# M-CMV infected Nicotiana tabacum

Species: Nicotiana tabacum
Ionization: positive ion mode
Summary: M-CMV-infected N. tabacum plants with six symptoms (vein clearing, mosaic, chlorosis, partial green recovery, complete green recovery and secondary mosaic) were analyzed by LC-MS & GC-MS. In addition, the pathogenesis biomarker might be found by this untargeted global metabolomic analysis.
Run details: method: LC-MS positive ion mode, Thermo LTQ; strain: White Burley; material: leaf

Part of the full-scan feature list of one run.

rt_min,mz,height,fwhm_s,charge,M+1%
5.07,643.5,2.4e4,3,1,46
5.07,293.2,2.4e4,3,-,-
5.07,425.4,1.6e4,3,-,-
5.07,605.6,1.5e4,7,-,-
5.07,880.7,1.2e4,4,-,-
5.07,671.5,1.1e4,7,-,-
5.07,385.3,1.0e4,19,-,-
5.07,445.4,9.8e3,9,-,-
5.07,467.6,9.7e3,2,-,-
5.08,713.7,2.2e4,3,1,55
5.08,122.9,1.9e4,24,-,-
5.08,466.4,1.8e4,2,-,-
5.08,603.5,1.7e4,4,-,-
5.08,369.4,1.6e4,3,-,-
5.08,480.5,1.4e4,4,-,-
5.08,600.5,1.3e4,6,-,-
5.08,463.3,1.3e4,16,-,-
5.08,647.4,1.2e4,2,-,-
5.08,886.9,1.1e4,7,-,-
5.08,440.3,1.1e4,3,-,-
5.08,459.4,1.1e4,14,-,-
5.08,903.8,1.1e4,3,-,-
5.08,708.6,1.1e4,4,-,-
5.08,222.2,1.1e4,13,-,-
5.08,312.3,5.2e4,4,-,-
5.08,631.5,4.4e4,2,1,35
5.08,626.3,3.6e4,2,1,41
5.08,344.4,3.3e4,3,-,-
5.08,881.8,1.8e4,2,-,-
5.08,250.2,1.8e4,3,-,-
5.08,708.0,1.2e4,6,-,-
5.08,687.4,1.2e4,3,-,-
5.08,429.2,9.6e3,6,-,-
5.09,659.5,3.1e4,2,-,-
5.09,578.8,1.1e4,17,-,-
5.09,470.5,1.1e4,5,-,-
5.09,995.1,9.7e3,4,-,-
5.09,868.8,9.4e3,6,-,-
5.10,381.4,3.5e4,2,-,-
5.10,865.8,1.7e4,4,-,-
5.10,985.9,1.7e4,3,-,-
5.10,844.5,1.4e4,5,-,-
5.10,160.3,1.2e4,12,-,-
5.11,715.6,5.0e4,3,1,49
5.11,359.4,4.3e4,3,-,-
5.11,709.9,2.2e4,4,-,-
5.11,879.9,1.7e4,6,-,-
5.11,320.3,1.6e4,5,-,-
5.11,611.7,1.1e4,7,-,-
5.11,261.3,9.8e3,19,-,-
5.11,855.6,9.4e3,3,-,-
5.11,358.5,4.9e4,2,-,-
5.11,710.2,3.5e4,3,-,-
5.11,312.6,3.4e4,2,-,-
5.11,509.6,2.4e4,3,1,49
5.11,882.6,1.5e4,6,1,83
5.11,262.2,1.1e4,13,-,-
5.11,390.6,1.0e4,6,-,-
5.11,619.4,1.0e4,5,-,-
5.11,798.9,9.8e3,4,-,-
5.11,718.6,9.4e3,2,-,-
5.12,441.5,3.8e4,2,1,38
5.12,651.6,3.6e4,2,-,-
5.12,650.6,3.3e4,2,-,-
5.12,254.2,2.7e4,2,-,-
5.12,656.9,1.7e4,3,-,-
5.12,614.5,1.5e4,3,-,-
5.12,879.5,1.3e4,3,-,-
5.12,518.6,1.3e4,2,-,-
5.12,606.6,1.1e4,4,-,-
5.12,685.5,1.1e4,2,-,-
5.12,615.5,1.1e4,12,-,-
5.12,504.4,1.1e4,4,-,-
5.12,593.5,1.0e4,11,-,-
5.12,674.5,9.4e3,3,-,-
5.13,436.4,5.2e4,2,-,-
5.13,750.8,3.4e4,1,-,-
5.13,511.5,3.2e4,2,1,28
5.13,506.4,2.1e4,2,-,-
5.13,440.7,2.0e4,2,-,-
5.13,766.4,1.4e4,3,1,36
5.13,946.8,1.2e4,2,-,-
5.13,378.4,1.2e4,3,-,-
5.13,589.5,1.0e4,6,-,-
5.13,570.5,1.0e4,3,-,-
5.13,446.3,3.0e4,2,1,34
5.13,853.2,2.5e4,2,-,-
5.13,453.3,1.9e4,2,-,-
5.13,576.7,1.3e4,6,-,-
5.13,845.1,1.3e4,2,-,-
5.13,516.1,1.0e4,2,-,-
5.13,404.4,9.5e3,8,-,-
5.14,845.6,4.6e4,2,-,-
5.14,799.6,4.4e4,2,-,-
5.14,759.2,4.1e4,2,-,-
5.14,239.2,3.8e4,4,-,-
5.14,758.3,3.6e4,1,-,-
5.14,253.3,3.2e4,2,-,-
5.14,794.4,2.8e4,2,-,-
5.14,231.2,2.8e4,2,-,-
5.14,577.5,2.1e4,6,-,-
5.14,372.4,1.9e4,3,-,-
5.14,551.6,1.6e4,3,-,-
5.14,414.4,1.2e4,7,-,-
5.14,847.7,1.2e4,5,-,-
5.15,652.2,5.4e4,3,1,39
5.15,330.3,4.2e4,2,-,-
5.15,217.1,3.6e4,6,-,-
5.15,663.1,3.5e4,2,-,-
5.15,216.4,2.4e4,4,-,-
5.15,665.0,2.3e4,3,-,-
5.15,285.3,2.2e4,2,-,-
5.15,884.3,1.2e4,3,-,-
5.15,975.8,9.6e3,2,-,-
5.15,256.3,1.9e4,2,-,-
5.15,673.5,1.8e4,3,-,-
5.15,505.4,1.3e4,4,-,-
5.15,900.7,1.3e4,3,-,-
5.16,553.5,5.4e4,2,1,29
5.16,257.2,4.1e4,2,-,-
5.16,617.4,4.1e4,2,1,37
5.16,612.4,3.5e4,3,1,42
5.16,701.6,2.3e4,3,1,57
5.16,172.2,2.1e4,2,-,-
5.16,547.4,1.3e4,5,-,-
5.16,691.5,1.3e4,9,-,-
5.16,403.4,1.1e4,6,-,-
5.16,621.3,1.1e4,9,-,-
5.16,780.8,1.0e4,3,-,-
5.17,275.3,3.5e4,3,-,-
5.17,639.6,3.2e4,3,-,-
5.17,713.4,2.6e4,2,-,-
5.17,948.8,1.5e4,4,-,-
5.17,548.2,1.3e4,3,-,-
5.17,643.5,1.3e4,4,-,-
5.17,557.2,9.4e3,4,-,-
5.17,297.3,2.2e4,3,-,-
5.17,196.1,1.5e4,10,-,-
5.17,715.4,9.7e3,4,-,-
5.18,328.2,3.3e4,5,-,-
5.18,469.4,1.5e4,3,-,-
5.19,409.5,3.3e4,2,-,-
5.19,387.3,2.7e4,2,1,39
5.19,238.2,1.9e4,2,-,-
5.19,464.3,1.3e4,4,-,-
5.19,907.0,9.7e3,5,-,-
5.20,407.5,3.4e4,4,1,41
5.20,882.2,3.3e4,7,-,-
5.20,401.6,2.2e4,7,-,-
5.20,233.3,1.5e4,20,-,-
5.20,866.0,1.5e4,5,-,-
5.20,398.4,1.2e4,5,-,-
5.20,773.8,1.0e4,10,-,-
5.21,310.3,4.7e4,2,-,-
5.21,489.6,3.9e4,2,1,37
5.21,309.4,3.5e4,3,-,-
5.21,249.3,3.2e4,3,-,-
5.21,484.3,3.2e4,2,1,50
5.21,315.3,2.8e4,2,-,-
5.21,682.3,2.6e4,5,-,-
5.21,483.5,2.2e4,2,-,-
5.21,368.5,1.8e4,5,-,-
5.21,228.2,1.8e4,4,-,-
5.21,265.3,1.8e4,6,-,-
5.21,689.7,1.4e4,3,-,-
5.21,259.3,1.3e4,10,-,-
5.21,491.5,1.2e4,18,-,-
5.21,536.1,1.0e4,7,-,-
5.21,635.7,1.0e4,7,-,-
5.21,591.6,4.3e4,2,1,53
5.21,174.2,2.7e4,2,-,-
5.21,260.2,1.6e4,4,-,-
5.21,175.1,1.0e4,8,-,-
5.22,370.3,3.8e4,4,-,-
5.22,630.5,1.9e4,6,-,-
5.22,122.3,1.7e4,12,-,-
5.22,216.1,1.4e4,5,-,-
5.22,402.6,1.3e4,7,-,-
5.22,718.4,1.1e4,5,-,-
5.22,716.7,9.7e3,2,-,-
5.22,757.3,9.5e3,4,-,-
5.23,374.2,5.3e4,2,-,-
5.23,354.4,5.2e4,2,-,-
5.23,727.1,5.1e4,2,1,37
5.23,379.3,5.0e4,2,1,17
5.23,229.3,4.0e4,2,-,-
5.23,375.4,2.6e4,4,-,-
5.23,457.2,2.5e4,2,-,-
5.23,359.4,2.2e4,3,-,-
5.23,903.7,2.1e4,4,-,-
5.23,965.2,2.1e4,3,-,-
5.23,795.2,1.7e4,2,-,-
5.23,766.5,1.4e4,4,1,69
5.23,768.5,1.4e4,6,-,-
5.23,308.3,1.3e4,7,-,-
5.23,771.7,1.2e4,6,-,-
5.23,784.7,1.1e4,5,-,-
5.23,880.6,2.8e4,5,-,-
5.23,879.6,2.7e4,7,-,-
5.23,364.3,1.3e4,3,-,-
5.23,914.2,1.2e4,5,-,-
5.24,376.4,5.0e4,3,-,-
5.24,344.4,3.4e4,3,-,-
5.24,649.3,3.0e4,2,-,-
5.24,397.3,2.3e4,3,-,-
5.24,363.4,1.7e4,4,-,-
5.24,373.5,1.5e4,9,-,-
5.24,952.0,1.3e4,4,-,-
5.24,612.5,1.2e4,2,-,-
5.24,382.5,1.1e4,5,-,-
5.24,571.6,1.0e4,20,-,-
5.24,497.5,9.5e3,4,-,-
5.24,492.5,9.5e3,9,-,-
5.25,683.2,4.8e4,3,-,-
5.25,321.5,3.7e4,2,-,-
5.25,278.5,3.4e4,3,-,-
5.25,645.2,3.4e4,2,-,-
5.25,882.7,3.2e4,11,-,-
5.25,904.2,2.4e4,6,1,69
5.25,262.2,2.4e4,3,-,-
5.25,291.4,1.8e4,3,-,-
5.25,396.5,1.5e4,3,-,-
5.25,736.6,1.3e4,2,-,-
5.25,351.4,1.3e4,20,-,-
5.25,193.2,1.1e4,5,-,-
5.25,712.1,1.1e4,4,-,-
5.25,794.2,1.1e4,3,-,-
5.25,420.5,1.0e4,2,-,-
5.25,738.5,9.5e3,5,-,-
5.26,883.3,2.4e4,6,-,-
5.26,683.6,2.2e4,3,-,-
5.26,856.3,1.8e4,6,-,-
5.26,507.5,1.7e4,5,-,-
5.26,769.6,1.7e4,3,-,-
5.26,623.2,1.2e4,3,-,-
5.26,575.3,1.1e4,3,-,-
5.26,864.6,2.2e4,5,-,-
5.26,729.6,2.0e4,3,-,-
5.26,854.6,1.0e4,5,-,-
5.27,696.3,4.6e4,2,1,71
5.27,306.2,4.1e4,2,-,-
5.27,629.5,2.6e4,5,-,-
5.27,307.3,2.5e4,2,-,-
5.27,384.2,2.5e4,3,-,-
5.27,883.7,1.6e4,5,-,-
5.27,267.4,1.6e4,9,-,-
5.27,478.4,1.2e4,3,-,-
5.27,905.8,1.1e4,2,-,-
5.28,95.5,4.3e4,5,-,-
5.28,966.0,2.0e4,4,-,-
5.28,674.9,1.8e4,4,-,-
5.28,766.2,1.8e4,2,-,-
5.28,915.8,1.8e4,3,-,-
5.28,864.0,1.7e4,8,-,-
5.28,739.2,1.4e4,2,-,-
5.28,917.9,1.3e4,3,-,-
5.28,631.6,1.0e4,4,-,-
5.28,537.3,9.7e3,2,-,-
5.28,91.0,3.6e4,47,-,-
5.28,230.2,1.5e4,8,-,-
5.28,383.5,1.3e4,8,-,-
5.28,723.8,1.2e4,4,-,-
5.28,977.7,1.2e4,4,-,-
5.28,738.1,1.0e4,2,-,-
5.29,675.5,5.4e4,2,1,44
5.29,699.6,2.6e4,8,-,-
5.29,698.3,2.5e4,3,-,-
5.29,389.5,2.2e4,2,-,-
5.29,355.3,2.1e4,7,-,-
5.29,606.9,1.6e4,1,-,-
5.29,385.3,1.6e4,9,-,-
5.29,857.6,1.4e4,9,-,-
5.29,711.5,1.3e4,2,-,-
5.29,784.2,9.9e3,8,-,-
5.29,884.7,9.6e3,6,-,-
5.30,526.6,2.4e4,3,-,-
5.30,774.7,1.2e4,8,-,-
5.30,705.6,1.1e4,4,-,-
5.30,706.3,1.0e4,3,-,-
5.30,969.7,1.3e4,3,-,-
5.30,865.6,1.1e4,2,-,-
5.31,314.3,2.0e4,2,-,-
5.31,743.6,1.4e4,2,-,-
5.31,417.3,1.2e4,2,-,-
5.31,765.7,1.1e4,6,-,-
5.31,957.9,1.0e4,5,-,-
5.32,220.2,1.9e4,2,-,-
5.32,576.9,1.7e4,3,-,-
5.32,149.1,4.7e4,2,-,-
5.32,862.9,3.2e4,6,-,-
5.32,322.3,2.5e4,2,-,-
5.32,995.6,1.5e4,2,1,61
5.32,594.5,1.2e4,3,-,-
5.32,348.3,1.1e4,6,-,-
5.33,861.3,1.2e4,3,-,-
5.33,536.4,1.1e4,6,-,-
5.33,612.5,1.0e4,3,-,-
5.34,306.2,3.4e4,2,-,-
5.34,953.9,1.6e4,11,-,-
5.34,881.6,3.4e4,4,-,-
5.34,294.4,2.8e4,4,-,-
5.34,789.9,1.4e4,8,1,62
5.34,441.0,1.2e4,4,-,-
5.34,587.3,1.0e4,3,-,-
5.35,880.1,4.5e4,12,-,-
5.35,554.8,4.2e4,2,-,-
5.35,882.0,4.0e4,8,1,57
5.35,293.3,2.6e4,4,-,-
5.35,908.7,1.7e4,13,-,-
5.35,856.8,1.5e4,8,-,-
5.35,875.2,1.2e4,2,-,-
5.35,770.4,1.1e4,2,-,-
5.35,949.6,1.0e4,5,-,-
5.35,334.3,9.5e3,8,-,-
5.36,122.5,2.1e4,3,-,-
5.36,776.9,1.1e4,3,-,-
5.36,376.3,1.0e4,6,-,-
5.36,401.4,1.0e4,3,-,-
5.37,95.6,4.2e4,2,-,-
5.37,200.3,3.7e4,2,-,-
5.37,914.7,3.4e4,3,-,-
5.37,551.9,2.8e4,3,-,-
5.37,296.3,2.0e4,4,-,-
5.37,859.7,1.6e4,5,-,-
5.37,664.6,1.5e4,3,-,-
5.37,885.0,1.1e4,6,-,-
5.37,375.4,9.6e3,4,-,-
5.37,913.8,2.8e4,5,-,-
5.37,227.1,2.7e4,20,-,-
5.37,610.0,1.4e4,3,-,-
5.37,423.4,1.3e4,4,-,-
5.37,631.8,1.3e4,2,-,-
5.37,225.3,1.2e4,5,-,-
5.37,980.1,1.1e4,8,-,-
5.37,462.4,9.9e3,7,-,-
5.37,923.7,9.4e3,3,-,-
5.38,403.6,3.1e4,3,-,-
5.38,322.4,2.6e4,6,-,-
5.38,681.5,2.4e4,4,-,-
5.38,795.0,2.1e4,3,-,-
5.38,861.8,2.1e4,15,-,-
5.38,269.4,1.7e4,7,-,-
5.38,390.5,1.6e4,8,-,-
5.38,634.6,1.6e4,4,-,-
5.38,976.7,1.3e4,4,1,93
5.38,312.4,1.3e4,5,-,-
5.38,957.7,1.2e4,4,1,95
5.38,477.3,1.1e4,5,-,-
5.38,352.4,1.1e4,4,-,-
5.38,760.0,1.1e4,4,-,-
5.38,877.9,1.1e4,4,-,-
5.38,964.2,1.0e4,4,-,-
5.38,358.5,9.4e3,3,-,-
5.39,310.4,5.6e4,2,-,-
5.39,386.0,5.2e4,1,-,-
5.39,387.3,2.0e4,3,-,-
5.39,903.5,1.7e4,2,-,-
5.39,866.1,1.5e4,5,1,61
5.39,388.3,1.3e4,4,-,-
5.39,830.8,1.2e4,6,-,-
5.40,893.9,3.3e4,12,-,-
5.40,815.8,1.9e4,4,-,-
5.40,353.4,1.5e4,2,-,-
5.40,713.9,1.5e4,6,-,-
5.40,491.6,1.3e4,3,-,-
5.40,738.5,1.3e4,2,1,56
5.40,786.7,9.7e3,5,-,-
5.40,780.4,9.5e3,5,-,-
5.40,943.7,9.3e3,6,-,-
5.40,295.3,5.5e4,6,-,-
5.40,274.3,2.7e4,3,-,-
5.40,743.7,2.5e4,3,1,70
5.40,638.8,1.6e4,11,-,-
5.40,715.5,1.5e4,2,-,-
5.40,860.8,1.3e4,14,-,-
5.40,298.4,1.1e4,3,-,-
5.40,419.2,9.5e3,3,-,-
5.41,886.8,3.6e4,3,-,-
5.41,936.0,3.4e4,5,-,-
5.41,578.5,3.4e4,1,-,-
5.41,576.7,2.6e4,3,-,-
5.41,910.9,2.5e4,13,-,-
5.41,992.9,2.4e4,3,-,-
5.41,541.6,1.8e4,2,-,-
5.41,883.9,1.8e4,12,-,-
5.41,651.0,1.4e4,5,1,52
5.41,991.7,1.3e4,2,-,-
5.41,714.6,1.3e4,2,-,-
5.41,179.3,1.3e4,2,-,-
5.41,851.1,1.3e4,5,-,-
5.41,411.4,1.2e4,3,-,-
5.41,610.4,1.1e4,1,-,-
5.41,783.5,1.0e4,4,-,-
5.41,858.7,9.7e3,8,-,-
5.41,599.3,9.6e3,3,-,-
5.41,614.9,9.5e3,5,-,-
5.42,300.3,3.7e4,5,-,-
5.42,397.4,3.7e4,2,1,39
5.42,396.7,3.1e4,3,-,-
5.42,992.5,2.2e4,5,-,-
